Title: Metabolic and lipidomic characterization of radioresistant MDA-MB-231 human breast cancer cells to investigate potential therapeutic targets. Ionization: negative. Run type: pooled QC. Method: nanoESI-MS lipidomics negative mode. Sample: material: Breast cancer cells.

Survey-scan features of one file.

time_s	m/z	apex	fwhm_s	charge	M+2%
11	1057.1	1.6e3	1	-	-
11	657.1	1.6e3	3	-	-
11	404.2	1.4e3	1	-	-
11	870.5	1.4e3	1	-	-
11	1052.3	1.4e3	2	-	-
11	775.6	2.8e3	5	-	-
11	831.4	2.6e3	7	-	-
11	605.8	2.1e3	4	-	-
11	1033.5	2.1e3	1	-	-
11	813.6	2.1e3	5	-	-
11	648.4	1.9e3	1	-	-
11	1090.1	1.8e3	7	-	-
11	639.3	1.8e3	4	-	-
11	871.8	1.7e3	1	-	-
11	620.3	1.6e3	1	-	-
11	1012.1	1.6e3	3	-	-
11	891.5	1.2e3	2	-	-
11	812.6	2.2e3	4	-	-
11	889.5	2.2e3	8	-	-
11	625.5	1.7e3	8	-	-
11	872.4	1.6e3	1	-	-
11	1049.4	1.4e3	1	-	-
11	658.0	1.4e3	2	-	-
11	794.5	1.4e3	2	-	-
11	1078.4	1.3e3	2	-	-
11	774.5	2.8e3	3	-	-
11	835.1	2.7e3	2	-	-
11	511.4	2.6e3	1	-	-
11	570.3	2.5e3	5	-	-
11	750.7	2.4e3	1	1	-
11	722.7	2.3e3	1	-	-
11	1061.4	2.1e3	3	-	-
11	638.0	2.1e3	3	-	-
11	888.1	2.0e3	1	-	-
11	1030.9	1.8e3	3	-	-
11	1061.0	1.8e3	1	-	-
11	986.7	1.8e3	3	-	-
11	771.6	1.5e3	4	-	-
11	846.8	1.3e3	1	-	-
11	647.1	1.3e3	1	-	-
11	619.9	1.3e3	1	-	-
11	1057.4	1.2e3	1	-	-
11	557.5	2.5e3	2	-	-
11	764.5	2.3e3	5	-	-
11	484.1	2.2e3	5	-	-
11	644.0	2.1e3	11	-	-
11	782.5	2.0e3	2	-	-
11	1044.4	2.0e3	2	-	-
11	861.2	1.6e3	1	-	-
11	1034.0	1.4e3	1	-	-
11	909.6	1.4e3	1	-	-
11	1068.5	2.4e3	4	-	-
11	622.0	2.4e3	9	-	-
11	817.4	2.0e3	8	-	-
11	1085.7	1.9e3	2	-	-
11	842.3	1.8e3	1	-	-
11	570.8	1.8e3	3	-	-
11	1046.0	1.7e3	1	-	-
11	815.8	1.6e3	1	-	-
11	884.4	1.5e3	3	-	-
11	873.8	1.3e3	2	-	-
11	822.6	1.2e3	1	-	-
11	1055.9	1.2e3	1	-	-
12	1038.7	2.7e3	4	-	-
12	634.8	2.3e3	7	-	-
12	889.7	2.2e3	3	-	-
12	1012.3	2.2e3	3	-	-
12	623.9	2.1e3	4	-	-
12	1036.4	2.1e3	5	-	-
12	1087.8	2.0e3	3	-	-
12	778.5	2.0e3	4	-	-
12	783.0	1.9e3	4	-	-
12	556.1	1.9e3	1	-	-
12	1014.8	1.9e3	1	-	-
12	1030.4	1.8e3	3	-	-
12	640.6	1.6e3	1	-	-
12	661.0	1.4e3	1	-	-
12	749.1	1.2e3	1	-	-
12	581.6	2.4e3	1	-	-
12	911.6	2.2e3	4	-	-
12	867.5	2.2e3	2	-	-
12	641.2	2.0e3	2	-	-
12	766.7	1.9e3	1	-	-
12	555.0	1.7e3	3	-	-
12	604.2	1.6e3	4	-	-
12	1056.2	1.5e3	2	-	-
12	1082.9	1.5e3	1	-	-
12	573.1	1.4e3	1	-	-
12	745.6	2.7e3	3	-	-
12	1064.3	2.6e3	13	-	-
12	533.2	2.5e3	11	-	-
12	636.0	2.3e3	8	-	-
12	549.1	2.2e3	6	-	-
12	693.5	2.1e3	1	-	-
12	1065.0	2.0e3	2	-	-
12	1015.5	1.8e3	4	-	-
12	720.6	1.8e3	2	-	-
12	873.4	1.5e3	1	-	-
12	985.6	1.3e3	1	-	-
12	820.4	2.8e3	7	1	-
12	837.5	2.5e3	9	-	-
12	650.2	1.9e3	1	-	-
12	734.4	1.7e3	2	-	-
12	554.2	1.6e3	2	-	-
12	643.1	1.5e3	2	-	-
12	1097.4	1.4e3	3	-	-
12	574.1	1.3e3	1	-	-
12	1069.9	2.0e3	3	-	-
12	845.5	1.9e3	2	-	-
12	831.0	1.9e3	3	-	-
12	840.3	1.6e3	2	-	-
12	839.7	1.6e3	2	-	-
12	623.7	1.6e3	1	-	-
12	483.2	1.5e3	4	-	-
12	483.8	1.2e3	1	-	-
12	1058.8	2.3e3	9	-	-
12	622.2	2.1e3	8	-	-
12	1116.7	1.7e3	1	-	-
12	655.3	1.7e3	2	-	-
12	548.3	1.7e3	1	-	-
12	773.1	1.4e3	1	-	-
12	525.1	1.4e3	3	-	-
12	1035.1	1.3e3	2	-	-
12	721.6	2.7e3	2	-	-
12	576.7	2.3e3	6	-	-
12	620.1	2.0e3	6	-	-
12	634.0	2.0e3	11	-	-
12	639.5	2.0e3	1	-	-
12	1089.7	1.9e3	7	-	-
12	847.5	1.6e3	3	-	-
12	601.4	1.6e3	1	-	-
12	1032.5	1.5e3	1	-	-
12	645.1	1.4e3	2	-	-
12	1094.5	1.3e3	1	-	-
12	512.2	2.0e3	8	-	-
12	1034.6	2.0e3	1	-	-
12	1070.4	2.0e3	8	-	-
12	733.3	1.9e3	1	-	-
12	619.3	1.8e3	2	-	-
12	846.5	1.8e3	7	-	-
12	624.9	1.7e3	1	-	-
12	830.4	1.6e3	2	-	-
12	598.8	1.6e3	1	-	-
13	774.4	2.8e3	6	-	-
13	1012.9	2.2e3	2	-	-
13	865.7	2.1e3	2	-	-
13	627.2	1.9e3	4	-	-
13	782.1	1.7e3	2	-	-
13	772.6	1.5e3	3	-	-
13	844.8	1.4e3	1	-	-
13	555.4	1.3e3	1	-	-
13	843.4	1.3e3	2	-	-
13	1043.5	2.2e3	4	-	-
13	1089.3	2.1e3	5	-	-
13	1048.7	1.9e3	1	-	-
13	815.2	1.8e3	1	-	-
13	635.8	1.7e3	2	-	-
13	793.5	1.6e3	5	-	-
13	523.2	1.5e3	3	-	-
13	571.2	1.4e3	2	-	-
13	763.4	1.3e3	1	-	-
13	731.8	1.3e3	1	-	-
13	591.4	2.5e3	2	-	-
13	553.1	2.4e3	13	-	-
13	1030.4	1.9e3	3	-	-
13	623.3	1.8e3	2	-	-
13	1086.1	1.8e3	1	-	-
13	1095.7	1.6e3	2	1	-
13	646.1	1.6e3	3	-	-
13	1032.1	1.5e3	1	-	-
13	647.6	1.3e3	1	-	-
13	652.0	1.2e3	1	-	-
13	630.8	2.8e3	13	-	-
13	567.7	2.4e3	1	-	-
13	1069.0	2.2e3	7	-	-
13	620.0	2.0e3	5	-	-
13	1086.7	1.9e3	2	1	-
13	859.5	1.7e3	4	-	-
13	779.4	1.5e3	1	-	-
13	1078.5	1.4e3	1	-	-
13	868.5	1.3e3	1	-	-
13	1083.0	1.1e3	1	-	-
13	912.6	1.1e3	1	-	-
13	1012.6	2.5e3	2	1	-
13	548.7	1.9e3	1	-	-
13	635.1	1.8e3	1	-	-
13	659.1	1.7e3	2	-	-
13	1036.3	1.6e3	1	-	-
13	804.6	2.6e3	8	-	-
13	883.6	2.6e3	5	-	-
13	1042.6	2.5e3	9	-	-
13	773.6	2.5e3	8	-	-
13	776.8	2.1e3	2	-	-
13	1069.3	2.0e3	6	-	-
13	1059.9	1.6e3	1	-	-
13	1038.2	2.6e3	2	-	-
13	773.7	2.3e3	2	-	-
13	812.3	2.1e3	9	-	-
13	1037.8	2.1e3	9	-	-
13	849.6	2.1e3	1	-	-
